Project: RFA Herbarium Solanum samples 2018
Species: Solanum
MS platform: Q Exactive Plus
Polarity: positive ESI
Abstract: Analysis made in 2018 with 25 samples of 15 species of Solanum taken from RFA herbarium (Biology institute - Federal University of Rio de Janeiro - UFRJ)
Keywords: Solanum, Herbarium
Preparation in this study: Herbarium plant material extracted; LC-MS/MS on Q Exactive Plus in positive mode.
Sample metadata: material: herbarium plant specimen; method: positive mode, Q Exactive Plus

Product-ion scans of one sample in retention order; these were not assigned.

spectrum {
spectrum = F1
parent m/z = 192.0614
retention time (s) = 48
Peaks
[100.0244, 4];
[105.9630, 6];
[110.0086, 11];
[128.0190, 100];
[146.0294, 24];
[151.0349, 6]
}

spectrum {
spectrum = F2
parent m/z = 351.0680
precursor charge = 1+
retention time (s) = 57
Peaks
[90.9674, 4];
[96.9954, 6];
[111.0434, 5];
[130.0863, 11];
[131.0790, 5];
[134.1644, 5];
[294.1146, 5];
[305.0225, 5];
[351.0665, 100]
}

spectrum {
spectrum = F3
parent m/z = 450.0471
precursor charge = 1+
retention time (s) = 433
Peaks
[163.0384, 100];
[234.9682, 20];
[248.9477, 8];
[252.9785, 32];
[300.9789, 27];
[311.0233, 12];
[318.9887, 11];
[326.9936, 15];
[328.9738, 27];
[346.9840, 43];
[347.0213, 7];
[364.9933, 27];
[372.9972, 10];
[383.0047, 37];
[391.0085, 17];
[409.0203, 29];
[427.0305, 58];
[450.0468, 67]
}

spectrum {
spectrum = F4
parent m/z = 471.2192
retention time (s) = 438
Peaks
[110.1099, 4];
[115.0398, 4];
[126.0266, 4];
[163.0393, 4];
[185.0424, 4];
[202.8700, 3];
[247.7514, 4];
[309.0373, 9];
[380.9048, 4];
[420.3537, 4];
[471.2184, 100]
}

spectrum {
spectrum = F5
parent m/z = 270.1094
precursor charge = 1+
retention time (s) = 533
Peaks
[117.0847, 4];
[193.1157, 4];
[224.0781, 16];
[234.0631, 8];
[252.0724, 60];
[270.1096, 100]
}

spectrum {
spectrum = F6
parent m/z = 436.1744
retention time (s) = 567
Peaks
[68.0681, 13];
[121.0647, 9];
[164.0694, 6];
[185.8626, 4];
[242.7612, 4];
[267.0663, 4];
[271.0958, 90];
[288.6912, 4];
[299.0899, 9];
[380.0308, 4];
[436.1735, 100]
}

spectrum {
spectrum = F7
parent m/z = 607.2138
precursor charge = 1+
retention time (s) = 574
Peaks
[57.9953, 4];
[68.0924, 17];
[96.9958, 9];
[253.8948, 5];
[288.6901, 5];
[410.1309, 18];
[538.6990, 5];
[607.2136, 100]
}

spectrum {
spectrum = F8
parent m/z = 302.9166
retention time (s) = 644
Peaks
[88.0218, 62];
[201.9410, 14];
[302.9164, 100]
}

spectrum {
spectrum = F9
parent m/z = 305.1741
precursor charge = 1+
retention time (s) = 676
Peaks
[83.0859, 24];
[88.0219, 19];
[95.0493, 9];
[111.0802, 17];
[129.0700, 14];
[131.0849, 16];
[133.0645, 27];
[147.0801, 10];
[149.0955, 20];
[175.0750, 15];
[175.0962, 25];
[227.1426, 9];
[231.1375, 15];
[241.1580, 9];
[245.1528, 14];
[269.1535, 15];
[287.1634, 100];
[305.1777, 60]
}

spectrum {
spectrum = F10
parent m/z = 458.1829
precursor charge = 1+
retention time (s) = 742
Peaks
[68.0870, 10];
[156.9583, 15];
[158.9733, 20];
[162.9685, 10];
[174.9686, 17];
[176.9843, 17];
[188.9839, 37];
[200.9837, 28];
[218.9946, 30];
[261.0050, 59];
[271.0981, 38];
[313.1083, 11];
[331.1197, 25];
[339.1257, 16];
[343.1194, 100];
[357.1348, 100];
[398.1624, 10];
[417.1556, 52]
}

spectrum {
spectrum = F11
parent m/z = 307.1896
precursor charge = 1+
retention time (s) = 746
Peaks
[71.0494, 19];
[71.0859, 9];
[83.0857, 9];
[113.0594, 17];
[123.0806, 9];
[139.0754, 8];
[149.0960, 11];
[173.0955, 36];
[173.1326, 8];
[177.0906, 13];
[201.1265, 11];
[219.1366, 17];
[243.1733, 16];
[261.0740, 12];
[261.1841, 24];
[271.1673, 19];
[289.1790, 100];
[307.1869, 99]
}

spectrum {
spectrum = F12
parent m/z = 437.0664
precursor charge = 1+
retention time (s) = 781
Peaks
[83.0606, 3];
[96.9958, 1];
[192.0149, 1];
[255.1862, 2];
[291.1622, 3];
[327.1400, 5];
[329.1338, 5];
[363.1161, 8];
[365.1117, 11];
[388.1042, 1];
[399.0921, 6];
[401.0886, 20];
[437.0648, 100]
}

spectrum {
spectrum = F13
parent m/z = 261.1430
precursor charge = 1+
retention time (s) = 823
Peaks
[62.9823, 41];
[67.9956, 21];
[104.9922, 6];
[121.1014, 6];
[213.9234, 5];
[243.2098, 5];
[261.1422, 100]
}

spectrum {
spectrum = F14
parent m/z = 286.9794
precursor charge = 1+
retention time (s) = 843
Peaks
[88.0217, 13];
[119.9935, 100]
}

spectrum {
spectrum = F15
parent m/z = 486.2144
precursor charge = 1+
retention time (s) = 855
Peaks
[156.9574, 16];
[170.9731, 11];
[174.9686, 19];
[176.9838, 14];
[188.9837, 30];
[200.9840, 23];
[218.9947, 41];
[261.0046, 54];
[281.1186, 17];
[299.1295, 40];
[302.0320, 11];
[359.1513, 21];
[367.1592, 12];
[371.1501, 87];
[385.1660, 100];
[440.1861, 13];
[445.1874, 51];
[486.2120, 20]
}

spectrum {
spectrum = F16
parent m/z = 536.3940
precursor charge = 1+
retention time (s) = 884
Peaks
[53.9961, 5];
[220.1311, 9];
[238.1428, 25];
[263.7525, 4];
[501.3257, 4];
[502.3267, 4];
[536.3934, 100]
}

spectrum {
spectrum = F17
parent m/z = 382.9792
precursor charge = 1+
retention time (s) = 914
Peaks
[84.0811, 4];
[128.0526, 17];
[164.0127, 1];
[241.9721, 10];
[264.9891, 2];
[307.0350, 3];
[382.9787, 100]
}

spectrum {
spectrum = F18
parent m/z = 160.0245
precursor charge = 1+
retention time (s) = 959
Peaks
[56.0500, 12];
[84.0810, 55];
[160.0245, 100]
}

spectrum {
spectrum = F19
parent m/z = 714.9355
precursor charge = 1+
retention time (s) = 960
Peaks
[128.0526, 62];
[382.9786, 11];
[388.9316, 100]
}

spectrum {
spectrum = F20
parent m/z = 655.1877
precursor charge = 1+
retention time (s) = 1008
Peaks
[493.0955, 4];
[495.1520, 6];
[522.1332, 5];
[595.1667, 81];
[626.1516, 14];
[627.1906, 3];
[655.1865, 100]
}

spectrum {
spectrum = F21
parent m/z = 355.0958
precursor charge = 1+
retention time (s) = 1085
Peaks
[57.0705, 58];
[100.0758, 12];
[156.1380, 100];
[355.0957, 35]
}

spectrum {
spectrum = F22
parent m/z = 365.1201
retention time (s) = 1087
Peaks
[57.0704, 8];
[85.0650, 6];
[116.0528, 9];
[128.0525, 5];
[172.1149, 29];
[204.0869, 6];
[263.1997, 100]
}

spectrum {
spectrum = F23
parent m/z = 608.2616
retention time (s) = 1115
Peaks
[452.2206, 5];
[460.2254, 2];
[475.2114, 15];
[476.2214, 3];
[477.2260, 6];
[492.2502, 2];
[496.2697, 3];
[502.2333, 4];
[503.2423, 31];
[521.2575, 15];
[535.2297, 4];
[536.2414, 5];
[548.2393, 18];
[549.2483, 39];
[552.3315, 2];
[576.2387, 2];
[593.2402, 2];
[608.2609, 100]
}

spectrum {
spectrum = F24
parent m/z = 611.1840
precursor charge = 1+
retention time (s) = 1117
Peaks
[73.0472, 19];
[91.0575, 38];
[114.0733, 6];
[167.0550, 17];
[239.0943, 36];
[240.0951, 25];
[285.0089, 22];
[286.0097, 19];
[299.0605, 23];
[300.0607, 18];
[355.0686, 69];
[356.0693, 100];
[374.0793, 7];
[416.0354, 6];
[418.9934, 5];
[419.9940, 5];
[593.2635, 5];
[611.1805, 71]
}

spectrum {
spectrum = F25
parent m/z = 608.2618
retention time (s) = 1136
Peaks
[440.2071, 2];
[452.2216, 5];
[460.2242, 2];
[475.2109, 18];
[476.2202, 3];
[477.2264, 6];
[492.2512, 3];
[496.2704, 5];
[502.2366, 5];
[503.2426, 38];
[521.2584, 16];
[535.2342, 4];
[536.2386, 6];
[548.2412, 18];
[549.2483, 39];
[552.3301, 2];
[576.2380, 2];
[608.2610, 100]
}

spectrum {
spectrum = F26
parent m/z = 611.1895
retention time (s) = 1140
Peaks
[73.0473, 16];
[91.0575, 31];
[167.0547, 13];
[239.0943, 32];
[240.0939, 15];
[285.0102, 17];
[286.0086, 13];
[299.0603, 17];
[300.0616, 20];
[355.0689, 63];
[356.0694, 100];
[517.2469, 10];
[532.2401, 9];
[533.2440, 53];
[552.2593, 11];
[561.2393, 41];
[593.2653, 61];
[611.1822, 63]
}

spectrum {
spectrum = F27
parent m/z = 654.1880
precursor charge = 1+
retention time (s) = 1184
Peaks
[494.1507, 11];
[521.1339, 12];
[566.2457, 12];
[594.1670, 100];
[654.1852, 49]
}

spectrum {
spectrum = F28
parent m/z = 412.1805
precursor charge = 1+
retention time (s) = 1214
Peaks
[57.0704, 22];
[59.9907, 9];
[67.9154, 17];
[116.0528, 54];
[117.0561, 10];
[118.0485, 19];
[119.0517, 6];
[172.1149, 100];
[173.1185, 89];
[174.1100, 31];
[175.1143, 23];
[204.0864, 6];
[206.0827, 8];
[207.0850, 11];
[409.3693, 5]
}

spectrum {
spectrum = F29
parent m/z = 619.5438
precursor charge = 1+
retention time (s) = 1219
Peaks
[81.0701, 77];
[93.0700, 28];
[95.0857, 87];
[107.0856, 41];
[109.1012, 85];
[121.1010, 88];
[123.1167, 47];
[133.1009, 28];
[135.1165, 58];
[147.1166, 31];
[149.1321, 61];
[161.1319, 31];
[163.1476, 45];
[175.1476, 57];
[177.1631, 28];
[189.1632, 30];
[601.5320, 42];
[619.5496, 100]
}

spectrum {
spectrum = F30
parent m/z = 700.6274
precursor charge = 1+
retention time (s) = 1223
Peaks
[55.0184, 35];
[71.0860, 5];
[73.0289, 6];
[89.0057, 25];
[105.0006, 7];
[115.0211, 22];
[143.0158, 100];
[161.0262, 10];
[413.3073, 56];
[431.3177, 4];
[683.5988, 22]
}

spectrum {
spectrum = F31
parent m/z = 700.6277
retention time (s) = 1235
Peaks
[55.0184, 34];
[57.0704, 5];
[71.0860, 4];
[89.0058, 21];
[105.0007, 6];
[115.0211, 21];
[143.0157, 100];
[161.0262, 9];
[413.3069, 69];
[431.3178, 5];
[683.5989, 26]
}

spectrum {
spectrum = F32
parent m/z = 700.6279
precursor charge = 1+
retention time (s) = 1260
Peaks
[55.0184, 30];
[71.0860, 4];
[89.0058, 25];
[105.0006, 6];
[115.0212, 19];
[143.0158, 100];
[161.0261, 10];
[413.3070, 52];
[431.3171, 6];
[683.5991, 23]
}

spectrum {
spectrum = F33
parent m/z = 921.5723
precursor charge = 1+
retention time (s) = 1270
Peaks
[89.0599, 5];
[537.2469, 4];
[565.2441, 11];
[582.2463, 8];
[583.2534, 21];
[593.2379, 7];
[611.2486, 4];
[625.2637, 25];
[642.2673, 15];
[643.2745, 75];
[921.5634, 100]
}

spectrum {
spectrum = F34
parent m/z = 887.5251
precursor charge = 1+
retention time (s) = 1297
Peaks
[69.0703, 4];
[531.2387, 6];
[533.2542, 8];
[549.2095, 77];
[581.2390, 14];
[591.2601, 14];
[592.2680, 6];
[593.2746, 15];
[608.2421, 7];
[609.2310, 100];
[859.5281, 4];
[869.5532, 4]
}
